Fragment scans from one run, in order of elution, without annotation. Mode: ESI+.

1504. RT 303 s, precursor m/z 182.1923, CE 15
m/z 55.0489,625|81.0673,436|95.0819,587|100.1117,360|101.1120,360|145.0752,357|151.1237,530|182.1909,9999

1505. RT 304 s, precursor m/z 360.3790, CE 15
m/z 58.0590,215|91.0509,1611|92.0534,247|128.1420,177|142.1605,146|268.3085,3672|269.3133,1111|270.3156,236|270.3247,236|360.3780,9999

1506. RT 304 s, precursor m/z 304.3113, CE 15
m/z 91.0502,1999|117.0667,374|120.0815,414|181.0600,465|212.2410,9999|213.2429,657|231.1596,414|244.1316,576|258.7099,535|304.3120,8739

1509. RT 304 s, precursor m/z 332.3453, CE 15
m/z 59.0640,87|85.8873,82|91.0499,1537|136.1109,69|160.9881,57|240.2749,4321|241.2781,765|242.2820,115|295.2589,57|332.3454,9999

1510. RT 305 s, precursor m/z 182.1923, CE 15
m/z 83.0816,360|84.0828,324|96.0634,252|100.1093,1451|100.8644,180|110.9516,312|138.1059,372|165.0656,467|182.1921,9999

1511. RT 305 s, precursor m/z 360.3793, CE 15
m/z 91.0501,1306|193.1705,197|255.9156,193|256.2630,178|268.3084,5634|269.3119,886|299.9264,178|327.9964,185|344.1744,221|360.3787,9999

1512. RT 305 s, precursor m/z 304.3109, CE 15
m/z 91.0506,5004|125.0546,726|170.1075,726|212.2407,9999|213.2466,894|245.1330,454|250.9739,493|262.8155,518|266.9963,467|304.3105,9770

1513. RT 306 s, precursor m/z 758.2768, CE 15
m/z 207.0363,2339|221.0894,3740|281.0596,9999|282.0625,3603|326.9821,2668|341.0326,5234|342.0318,1748|355.0850,2339|429.1086,1780|758.2771,3274

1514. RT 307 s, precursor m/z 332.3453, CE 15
m/z 91.0504,1369|92.0538,237|240.2740,4672|241.2784,1134|307.0794,67|320.2925,51|332.3453,9999

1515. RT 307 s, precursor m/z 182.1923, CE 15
m/z 83.0812,901|95.0819,418|96.0651,352|100.1119,1627|138.0980,352|150.9381,550|153.1103,3078|158.0086,748|166.1338,704|182.1916,9999

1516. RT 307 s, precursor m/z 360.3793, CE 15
m/z 91.0508,1429|92.0539,633|122.0712,178|156.1779,187|268.3085,3899|269.3055,216|269.3130,426|269.3207,389|328.6859,184|360.3782,9999

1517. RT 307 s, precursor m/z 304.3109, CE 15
m/z 91.0501,2407|92.0534,352|131.0828,367|177.1155,448|212.2400,2754|213.2451,529|214.2429,367|265.0307,632|278.1374,316|304.3112,9999

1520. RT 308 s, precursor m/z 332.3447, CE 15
m/z 58.0596,88|91.0501,1688|92.0532,59|137.0518,65|163.1246,64|176.9939,100|240.2736,4050|241.2775,969|299.0404,72|332.3444,9999

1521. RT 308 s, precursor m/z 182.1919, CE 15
m/z 56.0524,603|83.0812,920|84.0776,438|126.0452,377|137.1068,272|139.0081,619|153.2017,377|156.0889,392|167.0733,467|182.1927,9999

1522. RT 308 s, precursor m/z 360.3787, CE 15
m/z 91.0507,2395|108.9650,205|160.0655,208|218.1240,208|220.1266,254|243.2604,231|268.3072,6269|269.3076,256|269.3125,711|360.3783,9999

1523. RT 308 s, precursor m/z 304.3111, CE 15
m/z 58.0599,785|91.0503,6611|172.0971,465|204.1791,545|212.2422,9999|213.2458,1875|248.9909,1266|267.0052,737|286.1890,593|304.3103,9848

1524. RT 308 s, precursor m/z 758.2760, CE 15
m/z 147.0652,2246|221.0887,3855|281.0599,9999|326.9765,1721|341.0309,4995|342.0312,2085|355.0806,1704|355.0896,1722|503.1368,1681|758.2766,3003

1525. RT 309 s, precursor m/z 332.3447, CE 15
m/z 91.0498,1572|92.0524,176|182.1327,67|204.1109,58|228.8232,63|240.2742,5175|240.7495,70|241.2791,959|242.2799,192|332.3441,9999

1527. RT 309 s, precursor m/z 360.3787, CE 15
m/z 91.0498,986|134.0835,137|155.0823,225|195.0981,259|199.1234,128|243.1708,216|268.3073,3859|269.3139,788|343.0248,216|360.3789,9999

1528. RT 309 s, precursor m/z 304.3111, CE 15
m/z 91.0504,2223|212.2412,2878|212.2477,464|213.2423,892|213.2487,350|215.1300,395|230.2560,340|265.0268,316|267.0199,340|304.3110,9999

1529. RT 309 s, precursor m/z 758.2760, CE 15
m/z 207.0362,1583|221.0885,2539|281.0610,9999|282.0611,4184|326.9768,1477|341.0338,4431|342.0345,1590|415.0546,1854|429.1118,2107|503.1383,1711

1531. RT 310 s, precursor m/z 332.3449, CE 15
m/z 78.0326,81|91.0505,2029|92.0538,117|100.0545,80|149.1074,93|240.2007,66|240.2740,4528|241.2791,1072|328.2256,87|332.3446,9999

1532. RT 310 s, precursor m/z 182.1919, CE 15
m/z 55.0489,1062|83.0831,1171|95.0555,453|96.0646,640|99.9775,609|100.1058,545|100.1105,1017|151.0794,1437|166.1281,484|182.1921,9999

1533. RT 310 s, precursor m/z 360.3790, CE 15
m/z 72.0758,105|91.0498,1222|92.0550,164|149.1069,134|268.3077,3545|268.3131,1365|268.7448,193|269.3139,1892|284.1227,222|360.3781,9999

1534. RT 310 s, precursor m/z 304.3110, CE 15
m/z 70.0364,255|91.0504,2522|92.0493,224|201.1031,455|212.2404,5395|213.2444,1326|214.2461,271|266.9959,311|267.0099,327|304.3098,9999

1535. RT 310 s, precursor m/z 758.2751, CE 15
m/z 147.0638,3225|207.0353,3825|221.0913,2162|281.0603,9999|282.0613,3977|326.9797,2005|341.0346,3188|429.1136,2095|503.1385,1908|758.2775,2695

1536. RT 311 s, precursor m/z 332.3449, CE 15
m/z 58.0605,88|65.0336,60|84.0773,64|91.0502,1871|92.0568,71|137.1154,79|162.1488,71|240.2747,5185|241.2770,757|332.3442,9999

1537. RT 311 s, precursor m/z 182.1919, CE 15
m/z 55.0493,967|83.0812,605|165.1021,746|175.9296,323|182.1929,9999

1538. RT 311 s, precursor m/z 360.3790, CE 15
m/z 91.0507,2040|92.0526,233|152.0600,111|213.2394,101|268.3079,5434|268.7547,166|269.3034,123|269.3102,684|289.8427,108|360.3780,9999

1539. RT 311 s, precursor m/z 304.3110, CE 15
m/z 58.0596,1382|91.0508,2303|164.0808,432|212.2407,8324|213.2459,1684|217.0643,446|240.9529,432|268.9910,417|278.2031,604|304.3109,9999

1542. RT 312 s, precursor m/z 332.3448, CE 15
m/z 58.0598,85|91.0505,2313|91.1135,93|92.0537,215|134.0954,84|240.2738,5136|241.2785,1086|242.2801,93|262.2066,85|332.3448,9999

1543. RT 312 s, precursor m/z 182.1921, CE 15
m/z 83.0818,2206|86.0986,343|101.1103,259|110.0709,329|169.1172,398|182.1927,9999

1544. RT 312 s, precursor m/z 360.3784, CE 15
m/z 91.0505,1643|92.0535,340|230.2364,144|249.2086,302|268.3063,3012|269.3090,1091|318.0021,138|336.0557,202|349.9455,144|360.3784,9999

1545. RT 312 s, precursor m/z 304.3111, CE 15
m/z 91.0504,5288|172.0157,929|212.2393,5073|213.2409,377|215.2495,387|224.7754,249|250.9739,697|265.1406,456|266.0632,482|304.3113,9999

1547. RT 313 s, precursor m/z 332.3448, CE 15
m/z 58.0592,54|91.0507,1669|92.0515,94|214.2524,77|240.2742,3789|241.2777,720|332.3444,9999

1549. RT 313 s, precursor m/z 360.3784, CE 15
m/z 91.0497,1578|233.1572,175|252.2439,116|268.3076,4729|269.3103,1393|270.3105,131|287.7108,112|300.7901,116|326.9795,179|360.3782,9999

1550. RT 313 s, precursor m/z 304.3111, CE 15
m/z 91.0504,3650|92.0513,294|142.8720,469|148.1095,234|190.1205,204|212.2406,4499|213.2434,937|267.0061,306|290.1852,489|304.3107,9999

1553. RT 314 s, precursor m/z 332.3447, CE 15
m/z 91.0506,1950|92.0537,149|240.2740,4570|241.2771,890|242.2838,110|257.0649,76|278.9874,64|327.2798,60|332.3440,9999

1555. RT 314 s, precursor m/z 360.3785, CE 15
m/z 91.0510,582|92.0535,140|251.7520,100|268.3084,3867|269.3104,1360|269.3339,205|270.3136,218|322.1650,113|356.2548,164|360.3783,9999

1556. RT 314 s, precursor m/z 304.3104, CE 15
m/z 91.0503,4155|157.1201,430|162.8783,587|163.1218,399|180.9480,430|212.2398,7719|213.2479,546|241.9836,451|289.1167,1112|304.3107,9999

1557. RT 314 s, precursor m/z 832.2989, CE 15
m/z 207.0350,2739|221.0890,7494|281.0581,7411|281.0635,2929|282.0605,4487|341.0278,2895|355.0800,4543|355.0873,9999|356.0855,5273|832.2953,4296

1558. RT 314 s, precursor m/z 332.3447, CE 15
m/z 58.0600,167|91.0505,1902|92.0544,126|240.2746,4904|241.2775,952|285.0988,52|332.3447,9999

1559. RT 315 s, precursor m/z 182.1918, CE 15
m/z 55.0478,751|83.0812,810|84.0859,691|96.0657,869|98.0549,672|98.0926,387|100.1076,1008|107.0720,573|137.1054,889|182.1920,9999

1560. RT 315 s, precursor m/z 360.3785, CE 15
m/z 91.0508,2204|92.0550,619|147.1029,118|268.3073,3388|268.8874,121|269.3104,594|270.3193,202|305.7324,413|312.3385,224|360.3780,9999

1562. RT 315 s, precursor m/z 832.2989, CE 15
m/z 207.0352,3381|221.0884,3112|267.0080,2263|281.0595,6835|282.0604,2285|341.0311,2507|355.0834,9999|356.0884,3071|357.0822,2641|832.3101,2527

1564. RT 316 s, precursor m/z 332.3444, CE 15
m/z 58.0583,79|91.0497,1677|92.0554,156|106.0273,63|192.9426,88|231.0097,72|240.2745,5302|241.2771,834|242.2796,62|332.3446,9999

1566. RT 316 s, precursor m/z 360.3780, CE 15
m/z 85.9999,150|91.0506,1671|268.3074,2820|268.3131,981|268.8172,316|269.3171,760|288.1334,147|343.9623,195|352.2139,191|360.3784,9999

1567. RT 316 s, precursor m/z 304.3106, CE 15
m/z 91.0511,3371|110.0613,753|123.0672,352|207.9897,372|212.2413,4218|213.2458,1334|267.0052,238|276.1177,276|281.8607,248|304.3099,9999

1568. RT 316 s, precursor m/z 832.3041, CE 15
m/z 147.0662,1678|221.0872,2168|222.0917,1231|267.0063,2507|281.0595,5600|283.0557,1304|341.0357,1291|355.0853,9999|356.0862,4648|832.3033,2785

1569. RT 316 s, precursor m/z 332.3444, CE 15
m/z 65.0342,123|91.0503,2093|92.0537,262|240.2748,5073|241.2770,861|241.2836,196|242.2826,114|332.3450,9999

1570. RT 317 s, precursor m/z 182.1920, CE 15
m/z 83.0792,451|83.0832,382|84.0862,989|100.1089,2064|108.9940,605|137.1086,815|142.1005,503|154.0919,260|182.1921,9999

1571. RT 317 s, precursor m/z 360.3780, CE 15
m/z 91.0503,1413|128.1404,207|231.1524,146|268.3082,3357|269.3111,1181|281.8791,137|326.9992,427|335.4084,283|342.2498,111|360.3765,9999

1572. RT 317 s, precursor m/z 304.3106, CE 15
m/z 58.0600,597|59.9058,491|91.0515,229|147.0815,384|171.1067,188|212.2414,6991|213.2426,286|288.2455,417|290.8242,352|304.3103,9999

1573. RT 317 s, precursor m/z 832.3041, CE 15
m/z 221.0897,3630|222.0898,1661|267.0094,2113|281.0601,6786|282.0612,1733|341.0311,2381|355.0855,9999|356.0812,1588|356.0871,3625|832.3110,2595

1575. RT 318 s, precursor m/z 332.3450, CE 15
m/z 58.0600,65|65.0339,58|91.0508,2020|92.0542,226|135.1734,58|146.0956,58|171.1069,67|240.2743,4602|241.2791,760|332.3444,9999

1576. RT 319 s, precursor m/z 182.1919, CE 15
m/z 83.0821,3640|84.0835,396|99.0954,458|100.1055,563|100.1093,2700|108.0866,198|139.1217,458|153.1127,285|182.1924,9999

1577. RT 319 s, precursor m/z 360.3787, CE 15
m/z 78.8805,196|91.0505,1651|134.0942,245|167.9764,149|268.3083,4541|269.3108,739|269.9022,170|286.0339,214|304.1598,167|360.3786,9999

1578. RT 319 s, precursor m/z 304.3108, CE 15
m/z 58.0602,558|91.0502,4755|121.0765,752|212.2420,3928|213.1909,709|213.2459,549|228.0878,363|247.2283,381|250.9776,531|304.3107,9999

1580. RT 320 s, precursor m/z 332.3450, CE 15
m/z 91.0507,2573|92.0538,161|161.9471,60|240.2741,4780|241.2782,923|242.2838,56|258.2909,66|332.3445,9999

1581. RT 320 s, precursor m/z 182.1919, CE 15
m/z 71.0553,459|83.0817,1388|125.1089,680|141.1009,602|165.1037,1413|182.1922,9999

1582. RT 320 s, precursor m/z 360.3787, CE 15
m/z 91.0500,1053|92.0536,439|93.0663,196|201.0754,193|207.1049,113|268.1778,196|268.3069,3862|269.3064,666|346.2672,142|360.3793,9999

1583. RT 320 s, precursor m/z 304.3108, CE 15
m/z 91.0496,6855|92.0544,1262|136.1165,1597|197.1393,654|212.2388,2990|212.2447,1875|213.2424,1034|261.1934,639|295.7723,684|304.3090,9999

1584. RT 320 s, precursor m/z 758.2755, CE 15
m/z 147.0658,1411|207.0358,1465|281.0601,9999|282.0611,1946|341.0317,3069|342.0294,1610|355.0866,1867|430.1110,2328|503.1382,2265|758.2759,4213

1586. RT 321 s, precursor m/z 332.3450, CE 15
m/z 91.0504,2392|92.0539,295|150.0036,77|195.8515,60|240.2748,4282|240.9270,57|241.2775,690|242.2784,80|244.7224,68|332.3448,9999

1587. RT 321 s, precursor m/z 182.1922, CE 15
m/z 83.0819,1692|91.9068,5078|100.1074,2461|119.1012,352|124.9964,352|154.0659,483|165.1025,291|165.1088,317|178.1548,1099|182.1928,9999

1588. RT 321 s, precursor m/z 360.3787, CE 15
m/z 91.0504,1384|129.0673,177|141.0542,151|268.3085,3698|269.3104,1788|278.7805,134|284.1499,183|316.0631,173|336.6544,170|360.3779,9999

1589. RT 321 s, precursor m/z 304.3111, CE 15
m/z 91.0501,2203|92.0544,433|103.0527,496|136.0049,361|192.1386,586|212.2400,4440|213.2469,1695|217.1028,523|264.2015,568|304.3120,9999

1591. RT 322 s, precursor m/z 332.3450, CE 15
m/z 58.0614,150|91.0507,2114|92.0545,164|240.2751,5317|241.2793,1095|242.2812,65|258.2916,61|332.3448,9999

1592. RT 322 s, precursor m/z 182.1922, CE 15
m/z 83.0826,1775|84.0863,433|97.0735,601|100.1084,923|106.0635,349|110.0687,713|155.1183,279|166.0382,279|182.1920,9999

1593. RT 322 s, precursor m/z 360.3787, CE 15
m/z 58.0588,186|91.0510,1227|252.2401,125|264.1842,109|268.3096,4126|269.0048,125|269.3112,820|352.0257,192|357.0697,195|360.3782,9999

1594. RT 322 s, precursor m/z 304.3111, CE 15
m/z 65.0330,515|91.0502,3369|91.0536,1435|136.1092,452|198.2266,536|212.2410,5751|217.1158,589|258.2423,431|289.2674,873|304.3091,9999

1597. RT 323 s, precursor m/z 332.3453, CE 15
m/z 58.0591,58|91.0507,1913|92.0548,248|97.8950,63|240.2747,4699|241.2787,903|314.9049,61|315.0708,63|323.3282,70|332.3451,9999

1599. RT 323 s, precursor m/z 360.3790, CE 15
m/z 80.0208,149|91.0503,1020|141.9570,198|268.3094,3811|269.3108,989|269.3165,299|302.2802,327|310.8096,487|327.9807,182|360.3784,9999

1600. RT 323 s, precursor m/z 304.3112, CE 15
m/z 91.0500,1859|135.0772,723|187.0974,384|188.9858,452|212.2390,3217|212.2444,1060|213.2425,867|223.9451,497|265.0269,337|304.3121,9999

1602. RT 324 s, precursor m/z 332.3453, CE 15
m/z 91.0504,2274|92.0545,236|240.2745,4394|241.2775,850|332.3447,9999

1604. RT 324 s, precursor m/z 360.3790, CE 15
m/z 84.0777,134|91.0500,2052|107.0698,112|233.1359,170|247.0593,131|268.3076,4624|269.3108,1538|298.8925,131|328.9747,203|360.3794,9999

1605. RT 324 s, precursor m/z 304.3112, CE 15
m/z 91.0498,3076|206.9202,682|212.2414,4257|213.2448,925|218.2575,278|219.0781,694|245.0980,301|260.1464,417|285.0179,266|304.3115,9999

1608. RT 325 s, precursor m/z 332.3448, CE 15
m/z 91.0505,1677|92.0551,124|117.0468,53|146.1882,70|239.0179,58|240.2749,3842|241.2776,485|242.2787,100|311.7759,57|332.3454,9999

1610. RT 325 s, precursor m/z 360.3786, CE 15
m/z 91.0497,1220|91.1274,130|92.0557,270|160.9025,278|231.1807,139|254.2540,130|268.3076,3322|269.3103,1153|277.0970,148|360.3777,9999

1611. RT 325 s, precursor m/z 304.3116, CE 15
m/z 91.0495,1771|155.0474,416|156.1762,426|163.1119,339|210.2228,426|212.2424,5219|214.2397,542|265.0304,329|280.0235,435|304.3102,9999

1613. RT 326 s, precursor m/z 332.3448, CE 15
m/z 91.0502,1499|92.0538,152|240.2745,3305|241.2787,967|261.3055,55|332.3454,9999

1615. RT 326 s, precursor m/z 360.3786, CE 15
m/z 58.0617,158|77.0569,101|91.0501,1094|97.0957,164|194.0848,190|212.2379,79|268.3067,4577|269.3120,1919|288.0270,85|360.3782,9999

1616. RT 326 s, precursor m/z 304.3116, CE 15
m/z 91.0495,3152|116.0628,323|181.0716,323|198.0144,398|212.2337,555|212.2414,2355|213.2507,1034|214.2494,423|239.0969,315|304.3094,9999

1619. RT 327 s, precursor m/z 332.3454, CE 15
m/z 83.9325,154|91.0508,1903|92.0540,181|211.8983,71|212.7547,78|240.2747,5624|241.2794,839|288.3330,66|299.7200,65|332.3456,9999

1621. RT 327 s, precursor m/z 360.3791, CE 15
m/z 91.0508,1505|91.1028,118|92.0527,192|145.0601,199|268.3072,4397|269.3077,156|269.3126,425|330.0696,222|333.2936,145|360.3787,9999

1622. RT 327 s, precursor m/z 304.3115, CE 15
m/z 91.0491,3081|125.0564,285|154.0367,306|164.0164,432|212.2357,1842|212.2426,4504|213.2447,2236|238.0993,253|255.0398,306|304.3100,9999

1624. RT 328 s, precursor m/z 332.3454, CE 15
m/z 58.0601,159|91.0507,2091|92.0540,77|186.1181,51|240.2750,4565|240.8248,67|241.2782,972|242.2838,122|289.3028,61|332.3452,9999

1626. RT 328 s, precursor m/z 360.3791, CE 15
m/z 91.0505,1512|162.9042,288|219.0218,217|268.3081,5537|269.3076,737|269.3150,382|269.8717,344|304.8879,191|342.0411,284|360.3789,9999

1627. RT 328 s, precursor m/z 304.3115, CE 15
m/z 65.0330,334|91.0495,3054|92.0529,1090|93.0660,281|134.0933,255|192.9821,712|212.2407,4685|213.2428,875|222.9424,325|304.3117,9999

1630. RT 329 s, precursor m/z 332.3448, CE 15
m/z 58.0597,99|80.8853,122|91.0502,2230|92.0535,171|153.9128,106|240.2749,5131|240.7690,137|241.2774,1322|246.1877,122|332.3452,9999

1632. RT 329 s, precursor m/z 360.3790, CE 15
m/z 58.0602,145|91.0503,1108|171.0815,155|238.2542,167|268.3076,4426|269.3046,345|269.3130,675|353.7768,180|356.3386,183|360.3780,9999

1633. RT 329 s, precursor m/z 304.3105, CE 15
m/z 91.0506,4235|137.0693,368|207.0200,381|212.2415,6166|213.2435,2151|233.2142,1294|250.9818,506|250.9877,352|267.0098,2137|304.3097,9999

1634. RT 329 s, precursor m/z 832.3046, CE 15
m/z 221.0860,2215|267.0071,6244|281.0545,1981|281.0611,8695|282.0605,2895|341.0327,2829|342.0338,1857|355.0843,9999|356.0832,3928|832.3061,5893

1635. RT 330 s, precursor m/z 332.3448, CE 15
m/z 58.0589,52|91.0504,2097|92.0541,173|240.2740,4685|241.2777,975|242.2799,95|276.0406,52|310.9196,51|332.3450,9999

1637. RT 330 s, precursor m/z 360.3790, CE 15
m/z 91.0499,2108|156.9915,224|194.0858,313|238.0904,228|268.3089,5781|269.3103,815|270.3158,382|289.1848,228|342.0301,174|360.3780,9999

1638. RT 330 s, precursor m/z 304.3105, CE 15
m/z 91.0498,3420|92.0549,638|124.0724,928|161.0872,406|212.2430,5283|215.1268,435|228.7991,783|244.1040,464|267.0097,638|304.3121,9999

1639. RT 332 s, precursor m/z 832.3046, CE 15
m/z 73.0420,2492|207.0363,2464|221.0882,8110|267.0081,5156|281.0617,8193|282.0630,2298|341.0355,2031|355.0862,9999|415.0567,4133|832.3076,2529

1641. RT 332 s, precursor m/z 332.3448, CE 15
m/z 58.0604,98|65.0347,167|91.0507,1957|92.0540,125|138.0914,67|140.1212,66|240.2743,4765|241.2761,1105|242.2822,165|332.3453,9999

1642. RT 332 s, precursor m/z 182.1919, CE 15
m/z 83.0804,780|100.1099,1339|121.0992,312|139.0958,364|144.0553,377|152.1049,195|159.9549,195|165.1025,637|182.1926,9999

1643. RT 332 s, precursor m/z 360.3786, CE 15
m/z 91.0494,1379|92.0525,230|97.0982,226|118.0658,425|249.1085,264|250.1530,211|268.3080,5580|269.3082,619|313.3597,333|360.3790,9999

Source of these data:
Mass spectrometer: Waters SYNAPT G2-S
